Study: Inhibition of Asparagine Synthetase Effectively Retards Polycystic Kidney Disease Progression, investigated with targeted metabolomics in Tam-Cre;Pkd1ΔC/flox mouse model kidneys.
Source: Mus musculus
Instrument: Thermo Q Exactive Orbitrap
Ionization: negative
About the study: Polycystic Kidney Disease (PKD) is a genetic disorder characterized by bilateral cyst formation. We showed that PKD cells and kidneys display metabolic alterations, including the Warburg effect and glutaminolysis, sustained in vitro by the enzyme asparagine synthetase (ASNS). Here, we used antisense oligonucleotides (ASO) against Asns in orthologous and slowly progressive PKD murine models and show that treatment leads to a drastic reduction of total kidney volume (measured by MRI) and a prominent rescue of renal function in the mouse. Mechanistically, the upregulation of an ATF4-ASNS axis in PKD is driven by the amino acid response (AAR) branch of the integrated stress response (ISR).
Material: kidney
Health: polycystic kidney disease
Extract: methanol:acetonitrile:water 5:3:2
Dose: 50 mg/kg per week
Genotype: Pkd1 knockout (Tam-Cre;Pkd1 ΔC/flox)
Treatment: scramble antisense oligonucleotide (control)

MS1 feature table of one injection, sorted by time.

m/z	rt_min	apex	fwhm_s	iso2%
175.079	3.75	7.0e4	2	-
450.297	3.75	6.6e4	2	-
850.560	3.76	7.2e5	3	-
854.592	3.76	5.3e5	3	23
892.607	3.76	3.1e5	2	-
792.532	3.76	3.0e5	2	28
736.492	3.76	2.1e5	2	-
878.592	3.76	1.8e5	2	-
134.047	3.76	1.6e5	4	-
90.731	3.76	1.4e5	2	-
814.561	3.76	9.7e4	2	-
778.560	3.76	9.0e4	3	-
819.552	3.76	8.0e4	2	-
378.294	3.76	7.8e4	5	-
93.846	3.76	7.4e4	2	-
761.581	3.76	4.4e5	2	10
747.566	3.76	1.7e5	4	-
687.579	3.76	1.3e5	3	-
93.398	3.76	1.2e5	2	-
547.422	3.76	9.7e4	4	-
890.592	3.76	7.5e4	2	-
357.123	3.76	7.1e4	1	-
187.098	3.77	2.1e5	4	-
582.378	3.77	1.0e5	4	-
347.003	3.78	2.0e5	1	-
153.869	3.78	1.6e5	2	-
155.866	3.78	1.1e5	2	-
348.998	3.78	8.0e4	2	-
160.936	3.78	4.8e5	2	-
127.001	3.78	7.7e5	2	-
602.347	3.78	4.8e5	1	-
234.976	3.78	2.4e5	2	-
588.331	3.78	2.3e5	1	-
236.971	3.78	9.6e4	2	-
217.003	3.78	8.2e4	1	-
235.974	3.78	6.6e4	1	-
452.278	3.79	7.9e5	2	-
162.931	3.79	1.9e5	2	-
119.035	3.79	1.7e5	10	-
156.991	3.79	1.3e5	4	-
343.995	3.79	1.3e5	2	-
626.346	3.79	3.7e5	1	-
171.103	3.79	3.0e5	2	-
612.331	3.79	2.1e5	1	-
568.362	3.79	2.1e5	3	-
185.118	3.79	1.1e5	4	-
243.160	3.79	7.6e4	1	-
173.118	3.79	7.2e4	2	-
229.145	3.79	7.2e4	2	-
122.970	3.80	7.2e5	1	-
278.870	3.80	6.5e5	2	-
96.960	3.80	4.6e5	2	-
118.924	3.80	3.8e5	2	-
280.866	3.80	2.4e5	1	-
201.893	3.80	2.2e5	1	-
242.176	3.80	2.0e5	1	-
240.908	3.80	1.7e5	2	-
238.912	3.80	1.6e5	2	-
554.346	3.80	1.5e5	4	-
180.941	3.80	1.2e5	1	-
176.949	3.80	1.2e5	2	-
436.821	3.80	9.5e4	1	-
526.315	3.80	8.3e4	1	-
356.848	3.80	3.6e5	2	48
88.988	3.80	2.3e5	4	-
416.814	3.80	1.9e5	1	-
123.902	3.80	1.8e5	7	-
213.150	3.80	1.7e5	1	-
178.945	3.80	1.2e5	2	-
133.014	3.80	8.8e4	3	-
395.055	3.80	7.5e4	5	-
156.997	3.80	7.2e4	2	-
290.903	3.80	7.1e4	1	-
311.169	3.80	6.7e4	2	-
191.020	3.81	4.9e5	4	-
98.972	3.81	4.7e5	2	-
277.874	3.81	4.3e5	2	31
354.852	3.81	3.2e5	2	-
199.897	3.81	2.7e5	2	-
281.249	3.81	1.8e5	4	-
96.976	3.81	1.2e5	2	-
484.364	3.81	9.9e4	3	-
236.916	3.81	8.1e4	2	-
173.009	3.81	7.8e4	4	-
478.294	3.81	3.1e5	2	-
295.130	3.81	2.3e5	4	-
204.904	3.81	1.0e5	3	-
143.108	3.81	8.3e4	2	-
575.104	3.81	7.8e4	2	48
159.894	3.82	2.6e5	25	-
161.894	3.82	1.8e5	19	-
234.872	3.82	1.5e5	18	-
239.871	3.82	9.2e4	17	-
676.420	3.82	8.3e4	2	-
630.341	3.82	7.9e4	1	-
202.903	3.82	7.1e4	2	-
162.893	3.82	4.0e5	6	-
157.123	3.82	3.7e5	2	-
160.893	3.82	2.7e5	26	-
156.895	3.82	2.2e5	13	-
